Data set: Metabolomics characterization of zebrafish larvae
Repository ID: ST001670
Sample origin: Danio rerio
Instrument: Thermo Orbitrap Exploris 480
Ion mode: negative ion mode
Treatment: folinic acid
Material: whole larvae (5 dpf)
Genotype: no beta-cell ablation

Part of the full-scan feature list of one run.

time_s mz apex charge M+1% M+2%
90 95.025 2.2e5 - - -
90 232.925 1.1e5 - - -
91 272.883 8.4e4 - - -
91 202.090 5.9e4 - - -
91 304.979 5.6e4 - - -
92 88.004 3.9e5 - - -
92 104.025 3.5e5 - - -
92 100.934 2.8e5 - - -
92 117.929 2.8e5 - - -
92 109.986 1.6e5 - - -
92 173.004 1.6e5 - - -
92 130.957 1.1e5 - - -
92 106.986 6.8e4 - - -
92 149.995 6.7e4 - - -
92 100.961 6.5e4 - - -
93 118.927 6.8e4 - - -
93 244.985 6.3e4 - - -
93 279.039 5.3e4 - - -
94 120.032 1.8e5 - - -
95 95.025 2.3e5 - - -
96 103.015 7.6e4 - - -
96 202.066 5.5e4 - - -
98 117.929 2.5e5 - - -
98 118.927 7.2e4 - - -
99 208.935 2.7e5 - - -
99 114.935 1.2e5 - - -
99 154.947 7.2e4 - - -
101 120.032 2.1e5 - - -
101 160.999 7.8e4 - - -
101 202.066 5.5e4 - - -
102 210.932 8.6e4 - - -
103 100.934 1.9e5 - - -
104 145.973 6.7e4 - - -
106 298.943 3.9e5 - - -
106 426.055 3.9e5 - - -
106 829.607 2.0e5 - - -
106 254.961 1.3e5 - - -
106 833.610 9.8e4 - - -
106 332.174 8.3e4 - - -
106 118.049 4.3e5 - - -
106 463.050 3.1e5 - - -
106 210.064 1.8e5 - - -
106 453.066 1.4e5 - - -
107 147.959 1.2e5 - - -
107 147.019 1.2e5 - - -
107 199.996 1.1e5 - - -
107 79.958 7.9e4 - - -
107 248.060 6.6e4 - - -
108 120.032 2.9e5 - - -
108 98.949 1.6e5 - - -
109 196.987 4.2e5 - - -
109 104.025 4.0e5 - - -
109 196.049 2.7e5 - - -
109 413.042 1.8e5 - - -
109 197.028 1.3e5 - - -
109 830.611 1.2e5 - - -
109 251.969 9.4e4 - - -
109 203.057 2.9e5 - - -
109 525.326 1.8e5 - - -
109 321.210 1.8e5 - - -
109 243.567 1.4e5 - - -
109 301.112 1.3e5 - - -
109 94.005 1.2e5 - - -
109 489.277 1.1e5 - - -
109 215.038 1.0e5 - - -
111 252.074 9.5e4 - - -
111 77.793 8.0e4 - - -
112 283.137 5.6e5 1 11 -
112 172.958 4.6e5 - - -
112 249.077 4.4e5 2 39 -
112 507.315 4.0e5 1 29 -
112 168.989 3.6e5 - - -
112 379.156 3.6e5 - - -
112 255.088 3.6e5 - - -
112 316.040 3.5e5 - - -
112 323.169 3.5e5 - - -
112 397.226 3.4e5 - - -
112 337.205 3.4e5 - - -
112 212.979 3.2e5 - - -
112 623.344 3.1e5 - - -
112 189.041 2.9e5 - - -
112 637.360 2.9e5 1 56 -
112 381.232 2.3e5 - - -
112 379.060 2.3e5 - - -
112 209.085 2.3e5 - - -
112 393.172 2.1e5 - - -
112 250.959 2.1e5 - - -
112 328.921 2.0e5 - - -
112 179.883 2.0e5 - - -
112 194.906 2.0e5 - - -
112 294.182 1.8e5 - - -
112 266.588 1.7e5 - - -
112 245.049 1.6e5 - - -
112 441.252 1.4e5 - - -
112 481.299 1.3e5 - - -
112 183.013 1.2e5 - - -
112 353.214 1.1e5 - - -
112 216.854 8.8e4 - - -
112 283.101 8.7e4 - - -
112 309.153 4.0e5 - - -
112 269.122 4.0e5 - - -
112 279.127 3.3e5 1 14 -
112 483.151 2.5e5 - - -
112 307.159 2.3e5 - - -
112 295.137 1.7e5 - - -
112 305.024 1.5e5 - - -
112 172.991 1.4e5 - - -
112 744.554 1.1e5 - - -
112 485.280 1.1e5 - - -
112 411.093 9.8e4 - - -
112 218.062 6.8e4 - - -
112 164.896 5.8e4 - - -
114 666.086 1.1e5 - - -
114 234.064 5.5e5 2 26 -
114 292.029 3.7e5 - - -
114 227.997 3.4e5 - - -
114 355.195 2.5e5 - - -
114 281.143 2.0e5 - - -
114 247.072 2.0e5 - - -
114 841.529 2.0e5 1 49 -
114 242.070 1.8e5 - - -
114 307.039 1.5e5 - - -
114 255.106 9.4e4 - - -
114 162.982 9.2e4 - - -
114 203.002 7.8e4 - - -
114 497.294 7.5e4 - - -
114 183.005 5.7e4 - - -
115 178.880 5.8e5 - - -
115 376.253 5.5e5 1 20 -
115 386.237 5.2e5 1 23 -
115 495.315 4.2e5 1 31 -
115 236.096 3.9e5 - - -
115 511.274 2.4e5 1 32 -
115 180.879 2.2e5 - - -
115 410.239 2.2e5 - - -
115 499.310 1.9e5 1 32 -
115 416.284 1.6e5 - - -
115 436.252 1.5e5 - - -
115 428.963 1.1e5 - - -
115 266.024 1.0e5 - - -
115 277.181 9.5e4 - - -
115 227.056 9.2e4 - - -
115 255.070 9.1e4 - - -
115 512.331 8.7e4 - - -
115 240.064 7.7e4 - - -
115 793.528 7.6e4 - - -
115 394.206 7.3e4 - - -
115 396.185 6.6e4 - - -
115 137.986 6.5e4 - - -
115 524.305 6.2e4 - - -
116 356.190 6.1e5 1 18 -
116 352.136 5.3e5 - - -
116 390.269 3.7e5 - - -
116 382.206 3.6e5 1 23 -
116 380.190 2.7e5 1 24 -
116 374.237 2.4e5 - - -
116 158.901 2.2e5 - - -
116 394.169 1.9e5 - - -
116 354.133 1.8e5 - - -
116 384.221 1.8e5 - - -
116 155.906 1.2e5 - - -
116 321.220 1.2e5 - - -
116 251.096 8.9e4 - - -
116 336.212 8.8e4 - - -
116 351.221 8.5e4 - - -
116 432.279 8.2e4 - - -
116 249.152 7.6e4 - - -
116 91.004 6.5e4 - - -
116 218.986 6.0e4 - - -
117 199.881 5.3e4 - - -
118 302.034 6.1e5 1 14 -
118 269.131 4.1e5 1 15 -
118 79.030 4.1e5 - - -
118 213.964 3.0e5 - - -
118 352.158 2.7e5 1 17 -
118 323.150 2.5e5 - - -
118 253.112 2.2e5 - - -
118 450.232 2.1e5 - - -
118 315.144 2.0e5 - - -
118 323.187 1.8e5 - - -
118 418.263 1.1e5 - - -
118 366.138 1.0e5 - - -
118 392.154 8.3e4 - - -
118 227.038 7.5e4 - - -
118 340.159 5.5e4 - - -
118 368.190 5.3e4 - - -
119 865.502 5.1e5 1 50 -
119 340.122 2.9e5 - - -
119 279.160 2.1e5 - - -
119 146.908 1.6e5 - - -
119 390.232 1.4e5 - - -
119 452.248 1.2e5 - - -
119 434.295 1.0e5 - - -
119 369.174 6.1e4 - - -
119 83.025 6.1e4 - - -
119 88.004 5.2e5 - - -
119 454.227 3.5e5 1 24 -
119 424.216 3.2e5 - - -
119 458.221 1.8e5 - - -
119 769.529 1.7e5 1 52 -
